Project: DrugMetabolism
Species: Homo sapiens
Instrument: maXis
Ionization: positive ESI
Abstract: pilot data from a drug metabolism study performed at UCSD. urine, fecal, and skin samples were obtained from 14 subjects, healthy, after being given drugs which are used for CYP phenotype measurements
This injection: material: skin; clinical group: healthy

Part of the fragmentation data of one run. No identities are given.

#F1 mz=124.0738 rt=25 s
-----
124.0741 <10000>;
84.9562 <602>
-----

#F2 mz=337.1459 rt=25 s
-----
337.1481 <10000>;
317.0993 <399>;
294.0930 <379>;
282.0175 <599>;
254.0750 <419>;
249.0664 <379>;
245.0217 <479>;
242.0421 <779>;
241.0996 <499>;
240.0253 <559>;
231.0564 <439>;
230.0404 <519>;
219.0546 <419>;
207.0574 <559>;
206.9606 <499>;
197.0740 <479>;
185.0309 <459>;
166.9805 <459>;
143.0071 <519>;
133.0326 <819>;
126.0450 <559>;
123.0778 <579>
-----

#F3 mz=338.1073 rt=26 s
-----
338.1075 <10000>;
336.1622 <454>;
322.0233 <504>;
318.1152 <454>;
310.0708 <387>;
287.2473 <387>;
287.0507 <403>;
281.0618 <420>;
276.0235 <554>;
274.9968 <521>;
263.2095 <504>;
256.0179 <521>;
255.0460 <387>;
240.0461 <420>;
221.1165 <370>;
214.8735 <387>;
205.0189 <370>;
194.0792 <454>;
181.0834 <454>;
158.9941 <504>;
140.0399 <420>;
139.0261 <403>
-----

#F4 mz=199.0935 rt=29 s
-----
199.0929 <10000>;
191.0271 <1826>;
183.0968 <808>;
183.0698 <778>;
181.9306 <808>;
180.0712 <1976>;
177.0351 <958>;
176.9839 <928>;
176.0120 <839>;
173.0232 <808>;
159.9743 <958>;
158.9583 <898>;
156.9807 <869>;
152.0599 <1198>;
135.9369 <778>;
133.0413 <928>;
127.0757 <928>;
125.0036 <718>;
121.1003 <718>;
117.9308 <748>;
115.0309 <839>;
81.0681 <958>
-----

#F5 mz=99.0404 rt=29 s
-----
99.0400 <10000>;
83.0829 <456>;
81.0302 <1012>
-----

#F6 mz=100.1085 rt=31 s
-----
100.1084 <10000>;
84.0841 <439>;
83.0828 <2942>;
83.0429 <387>
-----

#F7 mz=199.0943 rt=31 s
-----
199.0916 <10000>;
191.0252 <652>;
181.0593 <602>;
180.0480 <777>;
174.9722 <451>;
163.1082 <426>;
155.0026 <627>;
152.0397 <777>;
142.9978 <877>;
138.0578 <702>;
135.0447 <476>;
131.9726 <401>;
126.0462 <1078>;
124.1052 <451>;
115.9599 <576>;
81.0624 <602>
-----

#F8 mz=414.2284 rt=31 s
-----
412.1923 <743>;
397.9072 <743>;
397.1466 <629>;
389.0096 <886>;
332.0376 <600>;
316.9783 <571>;
311.0446 <685>;
299.1048 <571>;
271.0277 <1171>;
256.0602 <886>;
244.0880 <657>;
240.0720 <571>;
238.9918 <600>;
211.0976 <743>;
197.0776 <1229>;
189.0076 <743>;
173.0451 <714>;
167.0306 <972>;
164.9088 <571>;
101.1126 <714>;
100.1098 <10000>;
83.0865 <914>
-----

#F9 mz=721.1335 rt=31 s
-----
625.1912 <649>;
623.0378 <1688>;
622.0944 <606>;
622.0312 <10000>;
621.9587 <693>;
606.9717 <563>;
590.1248 <541>;
533.9943 <498>;
503.0165 <498>;
484.8291 <584>;
481.9682 <498>;
438.9238 <779>;
437.0796 <498>;
430.9656 <519>;
400.9557 <606>;
314.9953 <649>;
284.8808 <563>;
245.9457 <541>;
165.0886 <627>;
101.1122 <995>;
100.1077 <4653>;
83.0802 <563>
-----

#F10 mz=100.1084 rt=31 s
-----
100.1089 <10000>;
83.0809 <2610>
-----

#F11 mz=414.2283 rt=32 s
-----
386.1336 <496>;
382.9701 <517>;
379.0986 <539>;
377.0696 <948>;
374.0019 <496>;
317.1486 <496>;
316.0709 <1013>;
306.1315 <690>;
303.0013 <840>;
299.0408 <970>;
292.9065 <690>;
271.0461 <539>;
240.0805 <474>;
239.0874 <582>;
235.9667 <625>;
231.9556 <711>;
212.9770 <517>;
201.0030 <711>;
192.0628 <711>;
173.0104 <1250>;
135.0213 <646>;
100.1090 <10000>
-----

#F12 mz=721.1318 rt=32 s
-----
686.9629 <564>;
659.1321 <539>;
643.8135 <539>;
634.4429 <686>;
623.0327 <1666>;
622.0270 <10000>;
598.6010 <564>;
596.5652 <662>;
573.9301 <588>;
553.0577 <784>;
518.1780 <564>;
495.0440 <588>;
477.9422 <539>;
457.5548 <735>;
455.9750 <637>;
446.8962 <564>;
431.0004 <539>;
330.0946 <784>;
201.0703 <564>;
145.0629 <956>;
100.1077 <9390>;
100.0745 <588>
-----

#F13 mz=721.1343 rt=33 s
-----
660.6003 <461>;
639.0845 <445>;
624.0306 <556>;
623.0312 <1367>;
622.0277 <10000>;
606.0587 <429>;
571.4965 <413>;
533.9301 <413>;
515.8965 <413>;
509.9561 <461>;
503.1460 <620>;
477.9878 <413>;
419.9810 <429>;
413.1421 <636>;
365.1355 <413>;
319.8600 <445>;
101.1094 <445>;
100.1081 <1224>;
83.0874 <413>
-----

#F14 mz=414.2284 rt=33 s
-----
320.0269 <735>;
307.0888 <1054>;
298.9873 <862>;
289.0572 <831>;
283.0208 <1310>;
271.0483 <831>;
260.0516 <958>;
244.0930 <1278>;
241.1084 <799>;
240.0545 <735>;
229.0569 <767>;
204.1208 <735>;
201.0031 <862>;
197.0549 <831>;
189.0157 <862>;
185.0724 <767>;
173.0095 <799>;
151.0860 <735>;
149.0572 <735>;
101.1086 <1917>;
100.1090 <10000>;
83.0833 <1054>
-----

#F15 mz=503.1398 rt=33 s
-----
503.1376 <10000>;
449.5337 <903>;
417.0997 <742>;
407.1565 <677>;
389.0100 <677>;
371.0060 <742>;
367.0334 <1097>;
341.0867 <4937>;
340.0899 <677>;
337.0262 <1064>;
325.0885 <742>;
317.0181 <903>;
299.1162 <936>;
284.0645 <774>;
283.1055 <806>;
228.9866 <710>;
191.0195 <1548>;
189.0190 <742>;
178.0203 <677>;
173.0156 <936>;
163.0762 <710>;
163.0288 <839>
-----

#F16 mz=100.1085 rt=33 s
-----
100.1086 <10000>;
83.0806 <3245>;
82.0317 <266>
-----

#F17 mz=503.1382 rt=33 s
-----
503.1334 <10000>;
486.0652 <711>;
457.1139 <735>;
389.0933 <545>;
386.0603 <758>;
381.9978 <569>;
375.0352 <592>;
367.0033 <545>;
342.0773 <948>;
341.0806 <2654>;
340.0149 <616>;
334.1262 <569>;
325.0841 <569>;
315.1599 <545>;
306.0595 <640>;
277.1098 <569>;
271.0324 <735>;
247.0420 <663>;
215.0866 <758>;
210.9909 <640>;
189.0686 <1279>;
178.0210 <758>
-----

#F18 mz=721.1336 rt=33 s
-----
700.2050 <645>;
666.9963 <603>;
623.0397 <2120>;
622.1021 <478>;
622.0316 <10000>;
616.8384 <457>;
601.0590 <1081>;
585.5979 <624>;
560.3804 <686>;
558.1016 <457>;
540.0024 <1164>;
497.9433 <478>;
486.8625 <540>;
478.0083 <478>;
427.5018 <478>;
424.9600 <457>;
396.9692 <665>;
333.9487 <499>;
227.9221 <457>;
190.0487 <437>;
101.1099 <2515>;
100.1078 <5342>
-----

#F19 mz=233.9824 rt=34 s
-----
217.1113 <9149>;
215.1484 <10000>;
214.1301 <3828>;
209.0348 <3828>;
193.9297 <4041>;
191.0591 <3615>;
190.0475 <4679>;
179.0025 <4679>;
176.0510 <3828>;
161.9815 <4041>;
161.0359 <6169>;
155.0679 <3402>;
145.0032 <4041>;
144.9565 <5318>;
136.9522 <4467>;
131.9723 <4892>;
124.9902 <4467>;
120.9557 <4041>;
115.0330 <4467>;
113.1120 <3828>;
101.1100 <5528>;
99.0370 <4041>
-----

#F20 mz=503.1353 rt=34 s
-----
503.1356 <10000>;
427.9206 <601>;
389.0961 <646>;
380.9671 <557>;
377.0287 <579>;
375.0580 <601>;
355.0950 <735>;
341.0883 <3162>;
340.0775 <579>;
333.1276 <1091>;
326.1156 <869>;
313.0680 <579>;
309.0494 <579>;
289.0654 <535>;
284.9931 <646>;
269.0521 <623>;
265.0268 <535>;
236.0285 <601>;
231.9343 <646>;
187.1501 <713>;
161.0173 <713>;
85.0175 <557>
-----

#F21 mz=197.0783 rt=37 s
-----
197.0804 <10000>;
190.9561 <930>;
187.0248 <872>;
173.0332 <552>;
172.9490 <494>;
172.0278 <552>;
170.0675 <668>;
169.0506 <668>;
137.1008 <1221>;
136.9074 <640>;
116.9908 <640>;
82.0544 <1017>
-----

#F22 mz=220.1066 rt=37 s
-----
220.1104 <2423>;
208.9972 <1198>;
202.0191 <975>;
199.0620 <752>;
192.9665 <557>;
191.0357 <668>;
186.9993 <668>;
185.0672 <807>;
177.1181 <585>;
176.1158 <10000>;
175.1265 <529>;
174.0868 <585>;
173.1279 <613>;
173.0751 <836>;
160.0351 <724>;
150.0102 <529>;
145.0477 <613>;
136.9261 <807>;
134.0559 <557>;
132.0775 <807>;
95.0583 <1170>;
82.0602 <975>
-----

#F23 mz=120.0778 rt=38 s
-----
120.0780 <10000>;
111.9625 <406>;
103.0450 <474>
-----

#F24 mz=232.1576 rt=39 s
-----
215.1590 <3830>;
214.1401 <10000>;
207.0517 <5103>;
191.0678 <8720>;
176.9696 <5103>;
174.0911 <3403>;
170.0002 <4254>;
160.9898 <5319>;
159.0758 <5746>;
148.9520 <3616>;
146.0416 <6806>;
140.0332 <4892>;
132.0557 <5530>;
125.0574 <7022>;
114.9688 <5319>;
113.0553 <6384>
-----

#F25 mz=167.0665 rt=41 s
-----
167.0667 <7310>;
164.0037 <424>;
161.0274 <424>;
153.0291 <408>;
149.0534 <538>;
143.9963 <571>;
121.0813 <2397>;
120.0785 <10000>;
84.9574 <457>
-----

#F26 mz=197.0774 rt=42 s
-----
197.0766 <10000>;
190.9539 <600>;
183.0943 <488>;
180.0654 <394>;
179.1490 <788>;
179.1046 <300>;
167.0675 <432>;
167.0300 <319>;
165.0550 <469>;
155.0996 <469>;
154.9361 <375>;
154.0844 <432>;
127.0585 <676>;
126.0513 <1558>;
121.0645 <300>;
105.0301 <319>;
95.0814 <450>
-----

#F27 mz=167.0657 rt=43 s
-----
167.0663 <10000>;
163.0278 <529>;
156.9435 <618>;
154.9672 <559>;
143.9994 <676>;
126.0276 <529>;
125.9817 <706>;
121.0796 <471>;
120.9677 <735>;
120.0751 <2147>;
84.9568 <912>
-----

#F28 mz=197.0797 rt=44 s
-----
197.0762 <10000>;
194.0185 <397>;
190.9712 <1005>;
179.9940 <514>;
173.9905 <444>;
171.0633 <444>;
165.0609 <467>;
151.0947 <467>;
140.9500 <491>;
126.9517 <537>;
126.0468 <608>;
105.0313 <1191>;
99.0400 <397>;
91.0340 <631>;
82.0635 <934>
-----

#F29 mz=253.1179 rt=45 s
-----
253.1205 <10000>;
236.1704 <1051>;
235.1136 <660>;
230.9999 <751>;
219.0715 <811>;
208.0774 <511>;
190.0236 <751>;
189.0091 <691>;
181.0483 <751>;
177.0625 <660>;
163.0455 <540>;
161.0369 <1051>;
150.0847 <991>;
139.0304 <660>;
131.9726 <1051>;
113.0853 <480>;
100.9871 <660>;
98.0678 <660>
-----

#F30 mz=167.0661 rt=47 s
-----
167.0671 <10000>;
155.0668 <390>;
155.0499 <301>;
143.9964 <727>;
143.9619 <585>;
141.0480 <372>;
141.0072 <355>;
140.0316 <514>;
139.0164 <337>;
125.9848 <301>;
125.0969 <886>;
106.0342 <479>;
105.0307 <993>;
102.9655 <390>;
99.0932 <337>;
95.0477 <514>;
84.9552 <2074>
-----
